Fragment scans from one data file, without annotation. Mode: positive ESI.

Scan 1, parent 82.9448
55.0181 3
55.0546 100
70.1560 8

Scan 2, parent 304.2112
58.0655 5
123.1161 6
180.8876 29
194.1174 33
195.1380 23
195.9964 11
196.0913 6
200.8082 4
208.8831 69
226.8936 100
232.1701 9
280.8669 44

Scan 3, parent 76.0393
51.3498 22
58.0655 89
69.9395 94
76.0394 100

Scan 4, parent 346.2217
63.9133 9
69.9495 100
82.8659 9
134.0740 8
194.1182 83
195.1062 26
195.1227 11
195.1382 47
195.9970 11
196.0912 19
217.0390 42
250.9549 8
289.3170 8
295.3527 9

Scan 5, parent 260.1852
132.0365 85
148.1862 69
194.1175 76
195.1037 100

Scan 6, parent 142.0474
54.0317 22
70.2435 96
113.9636 100
125.6804 24
131.9744 32

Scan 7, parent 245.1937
194.1175 25
195.1035 25
195.1380 100
195.9974 16

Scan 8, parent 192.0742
54.9135 22
70.9308 20
113.0162 100
152.0384 20
175.9167 37

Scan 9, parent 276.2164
52.0436 3
52.9728 3
55.9633 9
66.0510 4
74.9796 3
112.1450 2
165.0875 8
180.8877 4
190.1938 3
194.1174 48
195.1033 10
195.1379 100
195.1740 3
195.9971 6
196.0891 14
213.9224 4
226.8931 10
252.8721 3

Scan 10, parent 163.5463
55.9345 8
60.9412 6
80.9449 40
96.0368 79
98.9559 6
103.0297 42
105.0334 20
113.9632 17
116.9660 31
121.0645 19
121.1014 6
122.0399 95
129.9318 5
136.0581 23
138.0101 10
139.9820 100
146.0616 66
155.0330 8

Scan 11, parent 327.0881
98.9839 20
174.9915 2
209.0631 4
210.0671 2
223.0785 2
244.0319 2
245.0349 6
246.0280 5
249.0813 3
250.0872 6
286.0613 3
287.0545 3
290.1079 4
291.1151 43
292.1196 23
310.0606 2
311.0557 1
327.0875 100

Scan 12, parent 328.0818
69.9269 1
98.9840 9
174.9918 1
195.0871 1
195.1377 1
209.0632 3
223.0785 1
246.0289 6
249.0815 3
250.0890 2
260.0447 1
287.0551 4
290.1082 4
291.1158 30
293.1220 1
311.0554 1
328.0819 100

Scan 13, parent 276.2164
133.0083 12
194.1172 100
195.9113 14
196.0893 14
208.8819 23
211.2286 12
226.8936 35
252.8749 33

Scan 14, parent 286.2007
51.9523 5
51.9595 5
55.9811 5
69.9479 53
75.9983 5
129.0098 7
139.0058 100
162.0913 4
174.9614 55
177.1485 5
188.9633 4
194.1174 47
195.1061 5
195.1373 55
195.9973 9
196.0909 4
213.0690 5
217.8954 5

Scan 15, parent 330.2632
69.9464 6
98.9842 100
174.9927 6
176.9890 7
194.1178 7
195.1388 12
196.0910 3
267.1951 6

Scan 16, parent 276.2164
180.8879 9
183.8685 8
194.1185 10
195.1035 12
195.1378 100
196.0904 12
208.8840 15
215.0446 8
226.8939 18
252.8736 19

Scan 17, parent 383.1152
55.0683 4
70.1564 28
77.5940 4
84.4485 4
104.8576 5
109.3497 5
148.5216 5
203.0526 100

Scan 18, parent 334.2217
194.1181 30
194.1538 22
195.1381 100
195.9980 11
196.0910 49
294.8176 12
299.0840 12

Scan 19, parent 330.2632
69.9479 17
98.9840 100
174.9916 6
176.9890 14
194.1163 4
195.0868 57
195.1380 6
195.9965 4
267.1935 5

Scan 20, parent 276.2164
105.8556 54
167.8174 53
194.1179 100
195.1040 94
226.8934 62
247.8495 49
252.8717 98

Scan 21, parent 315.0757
51.9044 10
56.9851 9
100.9687 14
116.9633 32
144.9583 15
160.9538 11
162.9679 12
189.8345 9
194.1176 100
195.1038 17
195.1378 52
195.9976 17
196.0911 20
205.1893 10
206.9590 17
210.0337 9
228.0447 14
283.1074 10

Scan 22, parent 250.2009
98.9843 100
174.9915 4
194.1173 6
195.1034 6
228.8568 3

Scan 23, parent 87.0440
53.0390 3
60.0446 8
70.0652 100
71.0493 10
87.0441 72

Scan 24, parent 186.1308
55.9346 71
61.0106 100
74.9527 24
75.0260 57
77.0053 19
79.0209 31
90.9476 21
93.0366 28
105.9347 30
113.9634 45
114.9715 36
118.9424 35
128.9506 27
135.9451 26
145.1036 18
163.1147 48
163.9400 41
181.9499 16

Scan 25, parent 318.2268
95.0858 16
193.8379 10
193.9881 12
194.1181 55
195.1039 24
195.1377 100
196.0907 16

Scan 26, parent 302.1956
69.9375 25
85.0284 32
149.8304 23
184.0692 21
194.1181 100
195.1035 44
195.1370 23
195.9967 32
201.0543 35
211.8858 23
224.8990 86
227.1468 22

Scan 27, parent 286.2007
52.9617 4
57.9566 3
69.9239 20
69.9478 44
72.8749 4
91.9618 4
98.9845 4
100.0067 3
105.0686 4
129.0100 14
139.0065 100
174.9621 43
194.1181 59
195.1058 6
195.1385 94
195.9975 6
196.0915 16
242.1796 4

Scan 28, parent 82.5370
53.0390 2
55.0546 100
71.0293 33
80.0346 2

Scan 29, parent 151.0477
70.0859 100
100.9065 14
118.8493 17
151.0480 58

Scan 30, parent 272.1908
86.0325 2
109.1020 1
194.1186 6
195.1059 2
195.1382 2
196.0918 1
263.1652 3
272.1910 100

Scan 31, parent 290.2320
54.8917 8
60.9719 23
95.0854 9
107.0842 20
163.9972 21
173.8149 19
193.9885 7
194.1183 100
195.1220 14
195.1373 92
195.9105 9
195.9967 12
196.0911 41
196.1420 12
237.7791 9
272.2018 14
285.1022 8

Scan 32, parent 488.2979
53.9143 4
68.9442 100
69.9537 31
71.8771 11
75.9711 5
116.9334 5
148.1243 5
194.1207 18
195.1058 6
195.1375 24
195.1753 6
195.9120 7
195.9972 18
279.9310 4
304.2662 5
363.2539 5
466.4818 5
473.8953 5

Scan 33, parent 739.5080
450.7054 100
457.1069 94
505.5236 98

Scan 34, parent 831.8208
818.9379 6
819.3214 5
819.4445 5
820.8074 3
823.5690 5
823.6896 4
823.9443 6
824.0660 4
826.1918 6
829.1842 5
829.3139 6
829.4428 7
829.5708 7
829.6913 5
829.8167 5
829.9444 5
830.0654 4
831.8195 100

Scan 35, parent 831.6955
818.6876 5
818.8160 6
819.0636 3
819.1932 3
819.4418 5
822.3037 2
823.8261 10
824.3176 2
824.5677 3
825.9406 3
826.3162 5
829.1883 3
829.4415 5
829.5648 4
829.6966 7
829.8221 6
829.9540 8
831.6967 100

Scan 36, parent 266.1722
59.0315 54
61.0107 24
62.9899 1
75.0262 26
77.0054 2
77.0418 57
79.0211 7
93.0368 23
95.0160 1
95.0324 1
100.0573 1
151.0355 3
171.0419 2
194.1180 1
195.0687 2
195.1381 2
196.0895 2
266.1725 100

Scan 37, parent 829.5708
816.4459 6
816.6858 4
816.8116 6
817.0680 5
817.4438 2
820.5622 2
822.3092 2
822.5631 2
823.9490 2
824.0661 2
824.3311 3
827.1899 2
827.3159 7
827.4429 7
827.5683 7
827.6942 10
827.8212 6
829.5682 100

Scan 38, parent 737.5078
726.0607 6
726.1718 8
726.2811 4
726.3855 4
726.3923 12
726.5046 10
726.6169 6
726.7280 4
729.3923 4
731.1741 4
732.9515 4
735.3926 4
735.5059 7
735.6180 8
735.7300 16
735.8422 17
735.9528 9
737.5085 100

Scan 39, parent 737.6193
725.9463 3
726.1697 5
726.2803 10
726.3911 10
726.5045 13
726.6165 8
726.7277 4
726.8405 3
732.6195 4
732.9478 3
733.1691 4
735.5043 6
735.6191 10
735.7285 10
735.8420 12
735.9540 10
736.0633 5
737.6198 100

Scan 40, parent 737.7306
726.0615 3
726.1683 5
726.2786 6
726.3912 7
726.5031 13
726.6155 8
726.7277 5
731.3934 4
732.6327 3
734.3981 3
735.5041 4
735.6199 11
735.7291 12
735.8414 11
735.9528 5
736.0641 5
736.1754 4
737.7314 100

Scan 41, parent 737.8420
724.5084 3
726.0585 4
726.2803 9
726.3925 17
726.5042 16
726.6168 9
726.7289 7
726.8411 4
732.6143 3
735.5061 4
735.6176 9
735.7308 17
735.8421 13
735.9543 12
736.0658 7
736.1778 6
736.2870 4
737.8449 100

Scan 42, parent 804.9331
777.4298 1
778.4220 4
788.3077 2
791.9278 3
792.4451 1
793.8076 1
797.4353 2
797.6848 1
798.0517 1
799.4307 3
799.5558 2
799.7971 2
801.4416 1
802.5630 11
802.6846 4
802.8079 4
802.9306 5
804.9329 100

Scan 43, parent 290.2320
194.1182 100
195.1378 73
196.0920 30

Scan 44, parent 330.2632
69.9516 14
98.9842 100
120.1613 2
139.8531 2
174.9924 3
176.9892 5
194.1176 18
195.1049 4
195.1377 20
195.9969 3
196.0899 4
239.0391 2
267.1955 5
294.8849 2

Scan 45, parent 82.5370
53.0388 3
55.0546 100
71.0292 28
80.0344 2

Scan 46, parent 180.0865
85.0286 100
92.9534 58
97.0286 61
138.9864 66
157.9489 56
162.9981 98

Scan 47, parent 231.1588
57.0422 29
62.9999 19
70.9824 100
97.8732 20
117.0226 27
194.1172 57
195.1035 39
213.1252 20
218.0033 27

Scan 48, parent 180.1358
69.0700 75
81.0700 100
89.9429 41
91.9960 46
93.0700 95
94.0223 40
97.0242 46
97.1003 47
107.0855 80
111.9691 71
113.0481 43
121.1009 71
155.0760 69
180.1363 65

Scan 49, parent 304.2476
69.0680 41
85.0285 3
180.8871 24
190.8728 4
194.1178 30
194.1619 6
195.0701 6
195.1032 4
195.1378 72
195.1756 7
195.9963 5
196.0901 12
197.8919 3
208.8826 62
226.8931 100
253.8805 5
277.3107 3
280.8675 46

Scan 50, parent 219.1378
67.0541 25
79.0541 37
81.0696 36
91.0541 26
93.0697 39
95.0853 28
117.0698 36
119.0850 31
121.0644 34
121.1010 35
131.0847 39
135.0805 64
159.1161 28
173.1327 33
183.1171 29
201.1271 77
203.1430 92
219.1409 100

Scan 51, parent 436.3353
69.9602 68
120.0804 9
194.1171 10
195.1380 79
195.1750 100
196.0910 14

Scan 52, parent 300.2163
194.1194 40
195.1029 64
195.1732 100
200.2317 43
229.0543 41

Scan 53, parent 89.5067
55.9345 3
72.9371 20
74.9971 3
77.9987 13
87.0040 100

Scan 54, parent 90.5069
57.9352 14
65.0388 4
72.9373 11
78.9990 4
84.9456 4
87.0041 16
88.0044 100

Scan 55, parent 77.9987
55.9346 6
69.8909 6
71.9400 9
72.9371 100
74.9976 3
75.4961 8
77.9986 4

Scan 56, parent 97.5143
55.0546 3
55.9348 26
56.9425 100
57.9348 6
69.0052 7
69.9245 4
70.0710 5
72.9370 30
87.0041 11
90.9478 7

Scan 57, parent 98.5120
56.9423 100
57.9349 55
68.0819 2
70.9849 2
72.9372 20
77.9983 2
78.9941 2
87.0041 27
88.0037 3

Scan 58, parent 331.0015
98.9841 100
100.9884 3
174.9919 5
176.9889 10
195.1379 5
195.1749 2

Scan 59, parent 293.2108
57.0701 15
67.0544 14
81.0336 21
81.0699 23
93.0698 13
95.0492 100
95.0856 18
99.0443 26
105.0699 11
107.0491 19
109.0646 18
151.0754 62
179.1427 36
195.1384 14
195.1740 30
235.1688 17
275.2000 29
293.2092 79

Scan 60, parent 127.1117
53.9394 35
54.0395 5
55.0376 6
55.0545 25
55.9347 78
56.9423 13
59.9305 58
63.0500 4
69.9498 48
70.0437 26
71.9294 100
72.9373 72
78.0463 5
90.9478 30
108.9581 30
116.9663 17

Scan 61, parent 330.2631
69.9536 3
81.0698 4
95.0853 4
98.9842 100
99.0441 3
174.9924 6
176.9890 7
194.1179 3
195.1022 5
195.1224 2
195.1378 17
195.1740 17
295.2249 3

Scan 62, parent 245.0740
52.0165 21
104.1066 98
154.0497 20
190.1934 20
245.0733 100

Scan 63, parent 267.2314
57.0702 3
59.0315 100
61.0107 37
62.9900 3
75.0262 49
77.0054 4
77.0418 74
79.0210 9
81.0701 3
93.0367 25
95.0326 4
95.0855 3
119.0491 3
125.0195 4
151.0354 7
171.0416 6
195.1745 4
267.2325 3

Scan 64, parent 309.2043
59.0314 100
60.0346 12
61.0106 26
75.0261 38
77.0416 46
78.0452 6
79.0208 3
93.0368 10
95.0328 4
125.0202 4
171.0414 6
194.1177 5
195.1374 9
195.1740 14
268.0651 6
285.0722 12
286.0748 80
309.2030 5

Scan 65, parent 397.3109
100.1121 2
107.0105 8
195.1761 2
338.2379 100
397.3109 7

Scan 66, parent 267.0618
59.0314 100
61.0107 35
62.9899 3
75.0262 46
77.0053 4
77.0417 72
79.0210 9
93.0367 23
95.0323 4
125.0198 3
151.0356 6
171.0416 5

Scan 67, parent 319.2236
52.2271 3
61.5473 3
101.2672 2
166.8115 3
195.1217 3
319.2241 100

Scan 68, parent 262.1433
69.9544 23
72.9372 5
113.9639 14
166.9788 4
194.1177 5
194.9741 6
195.1227 71
195.1755 8
195.9936 4
238.9641 4
262.1439 100

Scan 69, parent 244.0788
69.9385 2
119.0902 2
193.9305 4
194.1585 100
195.0324 3
244.0795 4

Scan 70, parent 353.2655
57.9813 8
59.9917 7
71.8815 10
148.8322 8
194.1176 52
195.1058 13
195.1219 76
195.1374 13
195.1743 38
195.9974 8
353.2660 100

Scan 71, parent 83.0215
53.0390 4
55.0546 100
69.9126 8
78.9070 3

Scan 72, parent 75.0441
56.9652 5
57.0339 14
58.0654 100
59.0733 75
70.3455 3
75.0442 9

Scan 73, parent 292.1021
69.9397 23
130.0497 4
194.1585 100
195.0882 6
277.8746 4

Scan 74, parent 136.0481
65.8876 27
85.9809 25
91.0542 43
109.0105 38
119.0165 29
130.9816 100
136.0479 56
